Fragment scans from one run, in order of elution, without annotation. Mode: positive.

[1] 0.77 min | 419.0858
[
	108.0436 → 54
	108.9438 → 17
	147.0686 → 20
	167.0454 → 20
	182.0510 → 20
	185.9364 → 20
	239.0049 → 17
	256.1996 → 16
	257.0690 → 18
	293.1188 → 22
	303.2375 → 19
	310.9814 → 16
	315.8872 → 18
	355.1921 → 20
	363.3303 → 17
	375.2125 → 20
	398.2279 → 16
	419.0839 → 100
]

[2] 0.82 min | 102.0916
[
	79.0181 → 100
	84.9601 → 36
	85.0297 → 25
	88.0196 → 42
	88.0326 → 34
	100.0377 → 45
	102.0896 → 89
]

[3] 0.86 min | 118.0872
[
	117.0700 → 41
	118.0636 → 47
	118.0870 → 100
	118.1198 → 42
]

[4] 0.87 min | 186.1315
[
	77.0038 → 29
	115.9671 → 31
	122.0736 → 32
	125.0344 → 33
	143.0729 → 29
	143.9540 → 28
	145.1073 → 42
	147.0978 → 36
	149.1299 → 28
	158.1570 → 27
	161.9670 → 31
	162.0042 → 27
	163.1178 → 100
	164.1198 → 37
	170.0781 → 41
	181.1207 → 52
	181.9548 → 29
	186.1350 → 50
]

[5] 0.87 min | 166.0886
[
	84.9601 → 32
	97.1012 → 45
	98.0771 → 47
	98.9532 → 41
	106.0218 → 10
	107.1073 → 47
	119.9786 → 51
	120.0796 → 43
	124.0834 → 90
	131.0692 → 34
	134.9574 → 30
	148.0226 → 43
	149.0231 → 45
	149.0814 → 42
	166.0924 → 100
]

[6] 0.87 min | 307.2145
[
	101.0563 → 57
	121.0151 → 38
	123.0639 → 45
	130.0562 → 42
	137.0097 → 78
	139.0031 → 42
	153.0048 → 44
	169.0195 → 44
	172.0098 → 37
	205.1072 → 50
	223.1175 → 55
	233.1656 → 57
	233.9615 → 27
	239.1050 → 59
	240.1189 → 40
	241.1058 → 36
	291.2029 → 33
	307.2099 → 100
]

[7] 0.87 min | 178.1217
[
	102.0660 → 35
	113.9954 → 47
	119.0528 → 47
	122.0209 → 59
	128.9522 → 46
	142.0500 → 60
	148.9770 → 37
	150.0100 → 48
	161.1005 → 55
	163.0922 → 38
	178.1202 → 100
]

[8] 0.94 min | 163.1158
[
	75.0504 → 42
	95.0204 → 52
	103.0605 → 28
	118.0895 → 52
	127.0832 → 34
	136.0773 → 37
	139.9850 → 34
	145.1011 → 44
	152.0130 → 48
	163.1150 → 100
]

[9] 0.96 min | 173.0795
[
	113.0994 → 27
	128.0171 → 25
	128.1116 → 19
	131.9925 → 22
	133.9524 → 18
	144.9622 → 16
	150.0100 → 22
	155.1020 → 31
	173.0788 → 100
]

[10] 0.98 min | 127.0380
[
	81.0735 → 23
	84.9564 → 13
	102.9656 → 24
	109.0623 → 19
	125.0343 → 13
	127.0391 → 100
]

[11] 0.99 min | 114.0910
[
	114.0229 → 17
	114.0921 → 100
]

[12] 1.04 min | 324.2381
[
	115.0740 → 34
	137.0158 → 47
	152.9984 → 40
	179.0624 → 33
	218.9352 → 42
	223.1258 → 54
	231.1515 → 41
	239.1152 → 32
	263.0414 → 36
	267.1518 → 51
	284.0325 → 34
	289.2101 → 32
	290.2099 → 34
	303.2381 → 42
	307.2074 → 100
	308.2139 → 75
	309.2352 → 35
	310.2392 → 44
]

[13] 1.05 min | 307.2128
[
	109.0893 → 41
	113.1226 → 43
	137.0082 → 58
	140.0244 → 34
	155.0227 → 98
	171.0141 → 45
	183.0046 → 39
	196.0259 → 38
	197.0989 → 38
	207.0905 → 40
	222.1143 → 36
	223.1192 → 100
	239.1046 → 78
	239.1299 → 44
	240.9637 → 42
	289.2015 → 44
	291.1791 → 38
	307.2090 → 43
]

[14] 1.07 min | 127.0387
[
	100.8585 → 11
	105.0680 → 17
	107.0208 → 19
	109.0332 → 18
	109.0975 → 19
	127.0396 → 100
]

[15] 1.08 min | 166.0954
[
	108.9419 → 70
	120.0797 → 100
	121.9681 → 47
	124.0854 → 46
	124.8720 → 89
	131.0304 → 56
	141.9835 → 76
	144.0016 → 12
	148.0902 → 56
	149.9660 → 45
]

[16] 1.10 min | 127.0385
[
	82.0627 → 17
	97.0267 → 16
	98.9986 → 15
	108.0412 → 16
	109.0249 → 16
	109.0643 → 17
	111.8828 → 17
	117.9405 → 12
	127.0387 → 100
]

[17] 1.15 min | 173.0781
[
	103.1211 → 5
	109.1018 → 27
	114.0952 → 32
	132.0999 → 36
	150.0100 → 47
	150.9733 → 63
	153.0246 → 37
	158.0871 → 29
	169.9927 → 32
	173.0785 → 100
]

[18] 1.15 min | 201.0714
[
	81.0717 → 44
	125.8337 → 5
	141.0496 → 53
	144.0023 → 17
	155.1045 → 34
	162.0025 → 38
	176.9725 → 24
	177.9815 → 67
	181.1272 → 35
	183.1742 → 53
	184.0362 → 64
	184.1009 → 31
	201.0745 → 100
]

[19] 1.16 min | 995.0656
[
	294.8166 → 15
	312.3295 → 16
	321.9266 → 14
	344.9427 → 14
	411.9308 → 22
	561.9554 → 15
	563.9729 → 17
	645.9591 → 19
	677.9626 → 24
	786.1222 → 15
	790.9730 → 15
	834.8190 → 15
	869.0728 → 14
	921.8777 → 16
	922.0138 → 100
	922.8799 → 17
	923.0176 → 19
	924.0095 → 14
]

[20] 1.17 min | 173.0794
[
	99.0461 → 39
	114.0910 → 47
	116.0677 → 40
	125.9630 → 37
	126.0879 → 21
	130.0856 → 38
	131.9981 → 33
	133.0543 → 34
	134.9804 → 34
	146.0341 → 22
	150.0100 → 29
	155.1094 → 35
	155.1268 → 20
	157.0639 → 36
	173.0794 → 100
]

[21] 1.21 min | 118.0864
[
	89.2942 → 4
	118.0861 → 100
]

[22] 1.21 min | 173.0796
[
	90.9966 → 52
	116.0699 → 41
	132.0016 → 37
	155.0723 → 30
	161.0323 → 44
	173.0806 → 100
]

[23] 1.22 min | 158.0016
[
	97.1031 → 29
	106.9921 → 49
	111.1168 → 38
	117.0378 → 50
	125.0010 → 100
	139.1109 → 40
	158.0046 → 36
]

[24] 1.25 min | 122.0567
[
	84.9583 → 62
	88.0224 → 94
	89.0183 → 63
	97.0346 → 94
	106.0730 → 71
	111.0372 → 100
]

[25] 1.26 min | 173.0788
[
	87.0469 → 97
	90.9853 → 70
	97.0992 → 81
	99.0462 → 67
	101.8593 → 8
	109.1030 → 100
	115.0954 → 32
	116.0571 → 61
	117.0872 → 67
	125.8916 → 8
	125.9719 → 8
	131.9309 → 25
	132.0072 → 71
	136.9367 → 82
	138.8321 → 29
	150.0149 → 62
]

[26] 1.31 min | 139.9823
[
	80.9446 → 24
	82.0266 → 54
	98.9511 → 21
	103.0120 → 12
	107.9358 → 3
	139.9808 → 100
]

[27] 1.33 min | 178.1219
[
	160.9642 → 40
	178.1233 → 100
]

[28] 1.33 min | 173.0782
[
	97.0972 → 49
	101.0583 → 23
	114.0909 → 69
	150.9756 → 30
	155.0747 → 55
	155.1143 → 36
	165.0911 → 44
	173.0789 → 100
]

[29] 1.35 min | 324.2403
[
	171.0178 → 55
	173.0228 → 17
	174.1568 → 21
	219.0234 → 18
	221.1023 → 30
	223.1198 → 19
	224.1156 → 21
	237.1221 → 19
	239.0114 → 18
	239.1682 → 30
	254.9384 → 24
	255.1003 → 20
	277.0870 → 25
	284.9914 → 21
	307.2124 → 100
	307.2492 → 29
	308.2142 → 44
	309.2294 → 23
]

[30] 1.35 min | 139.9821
[
	82.0242 → 96
	87.8853 → 4
	113.1057 → 35
	116.9641 → 51
	139.9839 → 100
]

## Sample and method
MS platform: maXis
Run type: blank
Method: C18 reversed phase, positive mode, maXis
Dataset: Surferbiome Ireland
